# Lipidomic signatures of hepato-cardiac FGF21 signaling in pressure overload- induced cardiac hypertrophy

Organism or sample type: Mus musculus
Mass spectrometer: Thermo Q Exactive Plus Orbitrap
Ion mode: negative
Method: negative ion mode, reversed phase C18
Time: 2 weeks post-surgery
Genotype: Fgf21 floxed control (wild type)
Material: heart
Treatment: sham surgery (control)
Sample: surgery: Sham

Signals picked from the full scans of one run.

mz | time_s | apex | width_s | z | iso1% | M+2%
887.724 | 883 | 2.1e5 | 8 | 1 | 62 | 20
202.939 | 883 | 1.8e5 | 117 | - | - | -
779.600 | 884 | 3.0e5 | 7 | 1 | 56 | 19
245.004 | 884 | 6.3e4 | 14 | - | - | -
890.688 | 885 | 2.1e5 | 9 | 1 | 52 | -
682.637 | 886 | 2.4e5 | 4 | 1 | 43 | -
916.704 | 886 | 2.1e5 | 8 | - | - | -
218.988 | 886 | 1.3e5 | 19 | - | - | -
159.893 | 886 | 7.4e4 | 70 | - | - | -
723.499 | 886 | 1.2e5 | 50 | - | - | -
1417.919 | 886 | 7.2e4 | 10 | 1 | 68 | -
1467.935 | 887 | 2.1e5 | 6 | 1 | 85 | -
652.626 | 887 | 1.5e5 | 3 | - | - | -
720.653 | 887 | 1.4e5 | 4 | - | - | -
917.707 | 887 | 1.2e5 | 9 | 1 | 40 | -
698.614 | 887 | 1.0e5 | 3 | - | - | -
1443.935 | 888 | 1.9e5 | 7 | - | - | -
1012.776 | 889 | 2.9e5 | 7 | 1 | 70 | -
726.663 | 889 | 8.9e4 | 5 | - | - | -
230.988 | 889 | 7.3e4 | 22 | - | - | -
762.624 | 890 | 2.3e5 | 4 | - | - | -
748.556 | 890 | 1.7e5 | 3 | - | - | -
308.998 | 890 | 1.1e5 | 81 | - | - | -
806.619 | 890 | 1.0e5 | 4 | - | - | -
212.997 | 890 | 9.0e4 | 10 | - | - | -
495.029 | 890 | 6.3e4 | 12 | - | - | -
648.634 | 890 | 1.4e5 | 3 | 1 | 43 | -
473.283 | 890 | 1.3e5 | 11 | 1 | 41 | -
985.750 | 890 | 8.8e4 | 4 | 1 | 75 | -
678.641 | 890 | 7.7e4 | 3 | - | - | -
429.017 | 890 | 6.4e4 | 38 | - | - | -
1028.771 | 891 | 1.6e5 | 4 | 1 | 65 | -
1038.791 | 891 | 1.4e5 | 7 | 1 | 82 | -
648.623 | 891 | 1.4e5 | 4 | - | - | -
746.473 | 891 | 1.4e5 | 4 | 2 | 99 | -
748.588 | 891 | 1.1e5 | 3 | 1 | 53 | -
649.626 | 891 | 9.5e4 | 3 | - | - | -
205.009 | 891 | 6.4e4 | 16 | - | - | -
682.637 | 893 | 1.6e5 | 4 | 1 | 48 | -
581.528 | 893 | 1.3e5 | 11 | 1 | 45 | -
